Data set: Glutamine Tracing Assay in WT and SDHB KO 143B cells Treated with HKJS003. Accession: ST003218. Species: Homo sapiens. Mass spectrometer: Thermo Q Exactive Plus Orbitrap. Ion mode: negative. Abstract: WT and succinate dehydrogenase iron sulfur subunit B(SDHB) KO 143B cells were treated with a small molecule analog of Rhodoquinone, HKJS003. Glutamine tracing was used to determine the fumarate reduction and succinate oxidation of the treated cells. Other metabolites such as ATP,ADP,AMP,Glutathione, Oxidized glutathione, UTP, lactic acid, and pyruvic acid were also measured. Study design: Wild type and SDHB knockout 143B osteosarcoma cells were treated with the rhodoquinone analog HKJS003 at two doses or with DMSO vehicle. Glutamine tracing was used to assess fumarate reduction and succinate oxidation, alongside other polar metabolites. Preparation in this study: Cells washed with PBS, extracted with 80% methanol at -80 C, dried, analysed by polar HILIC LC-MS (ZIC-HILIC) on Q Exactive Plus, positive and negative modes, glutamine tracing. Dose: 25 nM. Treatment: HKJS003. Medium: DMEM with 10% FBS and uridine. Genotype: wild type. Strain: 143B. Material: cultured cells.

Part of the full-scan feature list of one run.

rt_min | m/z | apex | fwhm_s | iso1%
10.58 | 156.056 | 1.6e5 | 20 | -
10.58 | 169.051 | 1.4e5 | 19 | -
10.58 | 143.035 | 1.0e5 | 12 | -
10.58 | 185.046 | 9.9e4 | 17 | -
10.58 | 350.861 | 9.1e4 | 25 | -
10.58 | 170.046 | 9.0e4 | 19 | -
10.58 | 148.062 | 8.8e4 | 19 | -
10.58 | 172.051 | 8.1e4 | 19 | -
10.58 | 217.073 | 7.1e4 | 17 | -
10.58 | 115.029 | 7.0e4 | 13 | -
10.58 | 219.088 | 6.6e4 | 13 | -
10.58 | 167.057 | 6.0e4 | 10 | -
10.61 | 117.019 | 2.1e5 | 4 | -
10.61 | 142.040 | 1.5e5 | 29 | -
10.61 | 273.884 | 1.4e5 | 29 | -
10.61 | 199.073 | 1.2e5 | 19 | -
10.61 | 227.068 | 6.7e4 | 9 | -
10.61 | 249.090 | 6.0e4 | 10 | -
10.61 | 183.138 | 5.9e4 | 19 | -
10.61 | 274.881 | 5.5e4 | 29 | -
10.63 | 236.023 | 2.0e5 | 12 | 4
10.65 | 266.901 | 1.8e5 | 10 | -
10.68 | 166.974 | 1.9e5 | 13 | -
10.68 | 76.003 | 1.3e5 | 17 | -
10.68 | 88.987 | 1.2e5 | 20 | -
10.68 | 203.057 | 1.1e5 | 29 | -
10.68 | 176.057 | 9.9e4 | 17 | -
10.68 | 141.030 | 9.0e4 | 32 | -
10.68 | 123.030 | 8.5e4 | 19 | -
10.68 | 126.019 | 7.5e4 | 33 | -
10.68 | 200.173 | 7.1e4 | 64 | -
10.68 | 112.998 | 7.1e4 | 122 | -
10.68 | 150.001 | 5.8e4 | 13 | -
10.70 | 136.891 | 1.9e5 | 22 | -
10.70 | 79.029 | 6.8e4 | 7 | -
10.75 | 275.089 | 1.6e5 | 10 | 7
10.78 | 310.584 | 1.0e5 | 10 | 28
10.78 | 182.963 | 9.0e4 | 242 | -
10.78 | 633.129 | 6.2e4 | 15 | 48
10.80 | 674.078 | 2.2e5 | 13 | 54
10.80 | 614.157 | 1.8e5 | 10 | -
10.80 | 667.066 | 1.4e5 | 12 | -
10.80 | 621.180 | 3.2e5 | 10 | -
10.80 | 615.155 | 2.0e5 | 10 | -
10.80 | 307.578 | 1.7e5 | 10 | -
10.80 | 620.172 | 1.6e5 | 11 | -
10.80 | 639.143 | 6.7e4 | 13 | 40
10.80 | 638.145 | 6.6e4 | 15 | -
10.82 | 261.073 | 3.8e5 | 11 | 10
10.82 | 673.081 | 2.6e5 | 12 | -
10.82 | 308.076 | 1.8e5 | 9 | 33
10.82 | 672.083 | 1.7e5 | 13 | -
10.82 | 668.064 | 1.5e5 | 10 | -
10.82 | 669.062 | 1.3e5 | 13 | 41
10.82 | 162.030 | 1.0e5 | 25 | -
10.82 | 215.093 | 7.5e4 | 28 | -
10.82 | 148.062 | 7.3e4 | 25 | -
10.82 | 220.084 | 6.0e4 | 9 | -
10.83 | 679.095 | 9.3e4 | 15 | 63
10.83 | 310.085 | 5.5e4 | 14 | -
10.85 | 229.046 | 2.8e5 | 12 | 7
10.85 | 158.046 | 2.1e5 | 16 | -
10.85 | 214.073 | 2.0e5 | 26 | -
10.85 | 305.069 | 1.9e5 | 10 | 42
10.85 | 117.019 | 1.7e5 | 15 | -
10.85 | 273.002 | 1.6e5 | 10 | -
10.85 | 147.030 | 1.5e5 | 16 | -
10.85 | 132.019 | 1.5e5 | 10 | -
10.85 | 159.030 | 1.3e5 | 17 | -
10.85 | 155.036 | 1.2e5 | 7 | -
10.85 | 177.041 | 1.0e5 | 7 | -
10.85 | 678.097 | 9.9e4 | 13 | -
10.85 | 199.073 | 9.8e4 | 9 | -
10.85 | 172.051 | 9.0e4 | 9 | -
10.85 | 143.035 | 8.1e4 | 12 | -
10.85 | 149.035 | 7.9e4 | 16 | -
10.85 | 188.094 | 7.8e4 | 7 | -
10.85 | 218.068 | 7.7e4 | 6 | -
10.85 | 147.055 | 7.4e4 | 25 | -
10.85 | 123.030 | 7.0e4 | 6 | -
10.85 | 132.039 | 6.9e4 | 12 | -
10.85 | 180.077 | 6.9e4 | 6 | -
10.85 | 248.054 | 6.9e4 | 10 | -
10.85 | 251.071 | 6.5e4 | 12 | 14
10.85 | 117.045 | 6.4e4 | 7 | -
10.85 | 374.943 | 6.4e4 | 9 | -
10.85 | 140.071 | 6.3e4 | 35 | -
10.85 | 346.983 | 6.2e4 | 9 | -
10.85 | 141.066 | 5.6e4 | 12 | -
10.85 | 252.068 | 7.4e4 | 9 | -
10.87 | 194.936 | 1.9e5 | 10 | -
10.87 | 248.061 | 6.4e4 | 13 | -
10.87 | 404.044 | 6.2e4 | 13 | -
10.88 | 275.018 | 4.1e5 | 17 | -
10.88 | 345.025 | 1.1e5 | 8 | -
10.88 | 370.969 | 6.4e4 | 9 | -
10.90 | 98.955 | 2.8e5 | 12 | -
10.90 | 174.937 | 2.8e5 | 12 | -
10.90 | 216.909 | 2.4e5 | 10 | -
10.90 | 138.970 | 1.1e5 | 33 | -
10.90 | 372.985 | 1.0e5 | 9 | -
10.92 | 196.885 | 3.5e5 | 10 | -
10.92 | 294.831 | 7.5e4 | 35 | -
10.92 | 602.910 | 6.2e4 | 9 | -
10.92 | 254.904 | 6.0e4 | 7 | -
10.92 | 149.060 | 5.7e4 | 7 | -
10.93 | 504.930 | 3.2e5 | 15 | -
10.93 | 402.996 | 1.3e5 | 15 | 9
10.93 | 550.937 | 1.1e5 | 14 | 24
10.93 | 259.840 | 7.9e4 | 6 | -
10.95 | 118.941 | 2.1e5 | 16 | -
10.95 | 216.919 | 1.2e5 | 17 | -
10.95 | 98.966 | 6.4e4 | 28 | -
10.95 | 115.920 | 6.0e4 | 25 | -
10.95 | 353.900 | 7.2e4 | 7 | 20
10.95 | 357.913 | 6.9e4 | 6 | -
10.97 | 251.962 | 2.0e5 | 16 | -
10.97 | 140.034 | 5.7e4 | 32 | -
10.97 | 505.933 | 8.2e4 | 14 | -
10.99 | 129.030 | 6.7e4 | 17 | -
10.99 | 294.959 | 6.2e4 | 19 | -
10.99 | 200.173 | 5.8e4 | 22 | -
11.02 | 132.028 | 3.9e5 | 13 | -
11.02 | 87.035 | 2.1e5 | 13 | -
11.02 | 185.046 | 8.8e4 | 12 | -
11.02 | 198.040 | 7.7e4 | 35 | -
11.02 | 191.010 | 7.6e4 | 9 | -
11.02 | 172.070 | 7.3e4 | 9 | -
11.02 | 187.964 | 7.3e4 | 19 | -
11.02 | 186.157 | 7.2e4 | 12 | -
11.02 | 164.115 | 6.7e4 | 71 | -
11.02 | 195.023 | 6.7e4 | 22 | -
11.02 | 183.138 | 5.5e4 | 23 | -
11.04 | 113.014 | 3.2e5 | 20 | -
11.04 | 112.011 | 2.3e5 | 19 | -
11.04 | 372.971 | 1.2e5 | 24 | 12
11.04 | 186.961 | 1.0e5 | 17 | -
11.04 | 116.079 | 8.2e4 | 236 | -
11.04 | 169.123 | 8.1e4 | 129 | -
11.04 | 300.011 | 7.1e4 | 37 | -
11.04 | 99.008 | 6.0e4 | 58 | -
11.07 | 294.994 | 2.1e5 | 26 | -
11.07 | 299.007 | 1.6e5 | 28 | -
11.07 | 86.032 | 1.1e5 | 12 | -
11.07 | 297.000 | 7.7e4 | 25 | -
11.07 | 141.055 | 6.7e4 | 33 | -
11.07 | 231.000 | 6.7e4 | 3 | -
11.07 | 376.984 | 6.5e4 | 28 | -
11.09 | 184.954 | 1.4e5 | 16 | -
11.09 | 298.004 | 6.5e4 | 32 | -
11.09 | 293.998 | 6.3e4 | 22 | -
11.11 | 94.003 | 2.1e5 | 7 | -
11.11 | 197.040 | 1.6e5 | 25 | -
11.11 | 115.014 | 1.5e5 | 7 | -
11.11 | 76.003 | 1.3e5 | 7 | -
11.11 | 168.990 | 1.0e5 | 19 | -
11.11 | 203.057 | 9.8e4 | 7 | -
11.11 | 290.945 | 8.8e4 | 20 | -
11.11 | 170.046 | 7.4e4 | 6 | -
11.11 | 117.045 | 7.4e4 | 7 | -
11.11 | 197.082 | 6.9e4 | 9 | -
11.11 | 180.077 | 6.8e4 | 9 | -
11.11 | 97.003 | 6.7e4 | 6 | -
11.11 | 143.036 | 6.5e4 | 6 | -
11.11 | 84.019 | 6.4e4 | 9 | -
11.11 | 195.042 | 6.0e4 | 6 | -
11.11 | 168.041 | 5.6e4 | 7 | -
11.11 | 112.003 | 5.6e4 | 6 | -
11.14 | 94.040 | 7.7e4 | 6 | -
11.14 | 155.036 | 6.5e4 | 7 | -
11.14 | 219.007 | 6.4e4 | 122 | -
11.14 | 79.029 | 6.3e4 | 7 | -
11.14 | 163.039 | 5.8e4 | 23 | -
11.16 | 458.949 | 7.0e4 | 25 | -
11.16 | 298.011 | 5.9e4 | 15 | -
11.16 | 149.060 | 5.7e4 | 17 | -
11.19 | 360.971 | 2.6e5 | 25 | -
11.19 | 176.935 | 8.5e4 | 49 | -
11.19 | 178.884 | 7.4e4 | 17 | -
11.19 | 398.956 | 7.4e4 | 20 | -
11.19 | 158.090 | 7.0e4 | 17 | -
11.19 | 150.001 | 6.0e4 | 52 | -
11.19 | 604.071 | 6.5e4 | 13 | -
11.24 | 481.978 | 1.0e5 | 19 | -
11.24 | 180.989 | 6.1e4 | 28 | -
11.24 | 482.976 | 2.2e5 | 15 | 13
11.26 | 251.968 | 5.8e4 | 12 | -
11.28 | 172.105 | 5.6e4 | 47 | -
11.36 | 94.003 | 3.0e5 | 9 | -
11.36 | 76.003 | 1.7e5 | 6 | -
11.36 | 104.024 | 1.4e5 | 6 | -
11.36 | 369.000 | 1.3e5 | 16 | 6
11.36 | 158.035 | 1.1e5 | 7 | -
11.36 | 118.004 | 9.5e4 | 6 | -
11.36 | 185.046 | 8.6e4 | 17 | -
11.36 | 119.035 | 8.6e4 | 6 | -
11.36 | 97.003 | 8.5e4 | 6 | -
11.36 | 167.057 | 8.4e4 | 19 | -
11.36 | 182.046 | 8.4e4 | 19 | -
11.36 | 180.077 | 8.4e4 | 10 | -
11.36 | 199.073 | 8.2e4 | 23 | -
11.36 | 217.073 | 8.1e4 | 17 | -
11.36 | 149.054 | 8.0e4 | 12 | -
11.36 | 79.029 | 7.9e4 | 9 | -
11.36 | 112.003 | 7.9e4 | 9 | -
11.36 | 215.093 | 7.9e4 | 17 | -
11.36 | 172.051 | 7.5e4 | 9 | -
11.36 | 164.065 | 7.5e4 | 6 | -
11.36 | 147.055 | 6.9e4 | 7 | -
11.36 | 72.992 | 6.9e4 | 9 | -
11.36 | 132.039 | 6.5e4 | 12 | -
11.36 | 146.046 | 6.4e4 | 7 | -
11.36 | 178.073 | 6.4e4 | 7 | -
11.36 | 207.088 | 6.0e4 | 20 | -
11.36 | 139.014 | 5.8e4 | 38 | -
11.36 | 218.104 | 5.8e4 | 7 | -
11.36 | 143.045 | 5.6e4 | 13 | -
11.38 | 96.044 | 6.6e4 | 26 | -
11.43 | 131.081 | 1.4e5 | 17 | -
11.43 | 197.039 | 7.3e4 | 13 | -
11.45 | 220.084 | 5.7e4 | 17 | -
11.48 | 115.029 | 6.1e4 | 9 | -
11.53 | 343.066 | 9.7e4 | 35 | -
11.55 | 422.088 | 9.0e4 | 10 | 19
11.57 | 338.049 | 1.6e5 | 39 | -
11.60 | 375.038 | 2.6e5 | 42 | -
11.60 | 371.018 | 9.0e4 | 34 | -
11.60 | 407.010 | 6.9e4 | 38 | -
11.60 | 372.016 | 6.5e4 | 43 | -
11.62 | 162.893 | 1.0e5 | 99 | -
11.62 | 79.029 | 7.3e4 | 17 | -
11.65 | 376.035 | 1.6e5 | 39 | -
11.65 | 95.916 | 1.2e5 | 28 | -
11.65 | 401.993 | 1.2e5 | 36 | -
11.65 | 180.077 | 7.8e4 | 38 | -
11.65 | 98.966 | 6.2e4 | 19 | -
11.65 | 141.055 | 5.6e4 | 22 | -
11.70 | 186.157 | 6.5e4 | 46 | -
11.70 | 344.063 | 6.5e4 | 42 | -
11.72 | 133.065 | 8.1e4 | 78 | -
11.74 | 170.046 | 1.1e5 | 23 | -
11.74 | 219.088 | 8.7e4 | 23 | -
11.74 | 192.077 | 7.6e4 | 19 | -
11.74 | 117.045 | 6.8e4 | 36 | -
11.74 | 174.041 | 6.8e4 | 13 | -
11.74 | 159.893 | 6.7e4 | 54 | -
11.74 | 207.088 | 6.4e4 | 41 | -
11.74 | 172.105 | 6.3e4 | 55 | -
11.74 | 97.003 | 5.9e4 | 45 | -
11.74 | 130.058 | 5.6e4 | 6 | -
11.77 | 117.020 | 2.4e5 | 13 | -
11.77 | 225.089 | 1.9e5 | 23 | -
11.77 | 155.036 | 1.5e5 | 15 | -
11.77 | 237.089 | 1.4e5 | 9 | -
11.77 | 229.084 | 1.4e5 | 4 | -
11.77 | 226.073 | 1.4e5 | 13 | -
11.77 | 241.084 | 1.4e5 | 17 | -
11.77 | 115.029 | 1.2e5 | 19 | -
11.77 | 143.036 | 1.1e5 | 25 | -
11.77 | 212.057 | 1.1e5 | 19 | -
11.77 | 132.039 | 1.0e5 | 20 | -
11.77 | 215.093 | 1.0e5 | 22 | -
11.77 | 146.046 | 1.0e5 | 17 | -
11.77 | 188.093 | 9.9e4 | 22 | -
11.77 | 149.035 | 9.7e4 | 42 | -
11.77 | 218.104 | 9.1e4 | 19 | -
11.77 | 218.068 | 9.0e4 | 44 | -
11.77 | 147.055 | 8.9e4 | 35 | -
11.77 | 172.070 | 8.4e4 | 23 | -
11.77 | 201.089 | 8.4e4 | 23 | -
11.77 | 158.054 | 8.0e4 | 23 | -
11.77 | 108.032 | 7.9e4 | 22 | -
11.77 | 220.084 | 7.8e4 | 7 | -
11.77 | 197.082 | 7.6e4 | 23 | -
11.77 | 129.029 | 7.5e4 | 54 | -
11.77 | 149.054 | 7.2e4 | 28 | -
11.77 | 187.073 | 7.0e4 | 22 | -
11.77 | 231.100 | 6.8e4 | 4 | -
11.77 | 123.038 | 6.8e4 | 16 | -
11.77 | 189.041 | 6.8e4 | 30 | -
11.77 | 227.068 | 6.6e4 | 19 | -
11.77 | 197.057 | 6.2e4 | 16 | -
11.77 | 226.110 | 6.1e4 | 10 | -
11.77 | 167.057 | 6.0e4 | 10 | -
11.77 | 144.019 | 6.0e4 | 15 | -
11.77 | 249.090 | 5.9e4 | 4 | -
11.77 | 178.073 | 5.9e4 | 9 | -
11.77 | 122.071 | 5.7e4 | 16 | -
11.77 | 141.066 | 5.7e4 | 20 | -
11.82 | 131.090 | 7.2e4 | 61 | -
11.84 | 117.020 | 1.7e5 | 28 | -
11.89 | 118.004 | 7.5e4 | 30 | -
11.89 | 211.134 | 6.0e4 | 105 | -
11.89 | 118.932 | 5.8e4 | 38 | -
11.91 | 160.892 | 7.9e4 | 64 | -
11.91 | 521.984 | 7.1e4 | 21 | -
11.91 | 80.010 | 6.2e4 | 99 | -
11.91 | 118.050 | 6.0e4 | 43 | -
11.91 | 601.011 | 5.7e4 | 13 | -
11.94 | 146.046 | 7.0e4 | 22 | -
11.96 | 167.057 | 7.6e4 | 13 | -
11.99 | 133.065 | 8.0e4 | 165 | -
11.99 | 136.961 | 6.9e4 | 75 | -
11.99 | 140.034 | 5.8e4 | 86 | -
12.01 | 176.941 | 8.3e4 | 62 | -
12.01 | 196.910 | 6.8e4 | 46 | -
12.01 | 150.001 | 5.7e4 | 42 | -
12.03 | 273.884 | 1.5e5 | 69 | -
12.03 | 158.943 | 1.1e5 | 78 | -
12.03 | 136.949 | 9.4e4 | 90 | -
12.06 | 115.029 | 6.1e4 | 6 | -
12.08 | 99.008 | 5.7e4 | 42 | -
12.11 | 74.992 | 1.8e5 | 122 | -
12.11 | 104.024 | 7.9e4 | 45 | -
12.11 | 140.965 | 6.7e4 | 26 | -
12.11 | 180.989 | 6.2e4 | 57 | -
12.11 | 224.916 | 6.1e4 | 41 | -
12.11 | 274.881 | 5.9e4 | 68 | -
12.13 | 84.019 | 7.4e4 | 19 | -
12.13 | 161.913 | 7.4e4 | 52 | -
12.13 | 90.026 | 6.6e4 | 52 | -
12.15 | 350.861 | 8.4e4 | 62 | -
12.18 | 180.957 | 6.8e4 | 35 | -
12.18 | 485.200 | 6.7e4 | 16 | 18
12.18 | 156.894 | 6.4e4 | 64 | -
12.18 | 156.066 | 5.9e4 | 16 | -
12.18 | 196.928 | 5.5e4 | 17 | -
12.23 | 94.040 | 6.9e4 | 26 | -
12.23 | 106.044 | 5.9e4 | 10 | -
12.25 | 170.996 | 6.5e4 | 9 | -
12.30 | 117.019 | 2.1e5 | 6 | -
12.30 | 230.105 | 1.4e5 | 3 | -
12.30 | 167.057 | 6.5e4 | 23 | -
12.30 | 222.078 | 5.9e4 | 4 | -
12.30 | 227.094 | 5.7e4 | 4 | -
12.30 | 143.045 | 5.6e4 | 14 | -
12.32 | 235.953 | 1.2e5 | 32 | -
12.37 | 117.020 | 1.5e5 | 6 | -
12.37 | 313.186 | 7.6e4 | 14 | -
12.37 | 313.932 | 5.7e4 | 58 | -
12.40 | 265.057 | 1.3e5 | 17 | -
12.40 | 83.013 | 7.6e4 | 116 | -
12.40 | 200.173 | 6.6e4 | 71 | -
12.40 | 141.055 | 6.1e4 | 46 | -
12.42 | 203.088 | 9.5e4 | 20 | -
12.42 | 109.003 | 6.6e4 | 7 | -
12.42 | 137.071 | 6.5e4 | 12 | -
12.42 | 135.038 | 6.4e4 | 7 | -
12.42 | 172.105 | 6.0e4 | 9 | -
12.44 | 185.090 | 1.1e5 | 20 | -
12.47 | 136.990 | 7.1e4 | 65 | -
12.47 | 115.920 | 7.0e4 | 19 | -
12.47 | 149.082 | 6.1e4 | 7 | -
12.49 | 216.052 | 1.0e5 | 23 | -
12.49 | 308.066 | 9.1e4 | 9 | -
12.49 | 330.097 | 6.6e4 | 9 | -
12.49 | 170.996 | 6.4e4 | 33 | -
12.49 | 115.021 | 5.7e4 | 7 | -
12.50 | 240.051 | 3.6e5 | 9 | -
12.52 | 342.045 | 3.8e5 | 12 | 15
12.52 | 325.080 | 3.0e5 | 9 | -
12.52 | 419.988 | 2.0e5 | 8 | 25
12.52 | 326.076 | 1.7e5 | 9 | 5
12.52 | 307.069 | 1.3e5 | 8 | -
12.52 | 329.094 | 1.2e5 | 10 | -
12.52 | 323.073 | 7.7e4 | 9 | -
12.52 | 330.090 | 6.8e4 | 9 | -
12.52 | 440.022 | 6.0e4 | 13 | -
12.54 | 159.527 | 8.3e4 | 7 | -
12.54 | 364.027 | 7.7e4 | 13 | 14
12.54 | 324.077 | 7.7e4 | 10 | -
12.54 | 216.853 | 7.3e4 | 23 | -
12.54 | 328.091 | 6.8e4 | 10 | -
12.54 | 327.087 | 5.9e4 | 10 | -
12.54 | 149.060 | 5.6e4 | 16 | -
12.56 | 187.081 | 6.4e4 | 19 | -
12.56 | 130.050 | 6.2e4 | 33 | -
12.59 | 156.056 | 2.1e5 | 27 | -
12.59 | 74.992 | 1.8e5 | 26 | -
12.59 | 143.036 | 1.6e5 | 19 | -
12.59 | 182.047 | 1.4e5 | 7 | -
12.59 | 147.056 | 1.3e5 | 19 | -
12.59 | 207.088 | 1.2e5 | 26 | -
12.59 | 201.089 | 1.1e5 | 30 | -
12.59 | 146.046 | 9.7e4 | 27 | -
12.59 | 119.035 | 9.2e4 | 19 | -
12.59 | 94.040 | 9.0e4 | 16 | -
12.59 | 218.104 | 8.8e4 | 16 | -
12.59 | 220.084 | 8.8e4 | 10 | -
12.59 | 215.068 | 8.7e4 | 16 | -
12.59 | 192.077 | 8.5e4 | 17 | -
12.59 | 229.073 | 8.5e4 | 7 | -
12.59 | 231.089 | 8.2e4 | 20 | -
12.59 | 273.111 | 7.7e4 | 6 | -
12.59 | 221.068 | 7.5e4 | 7 | -
12.59 | 164.057 | 7.4e4 | 6 | -
12.59 | 231.100 | 7.3e4 | 19 | -
12.59 | 222.078 | 7.2e4 | 6 | -
12.59 | 194.056 | 7.0e4 | 6 | -
12.59 | 217.084 | 6.9e4 | 6 | -
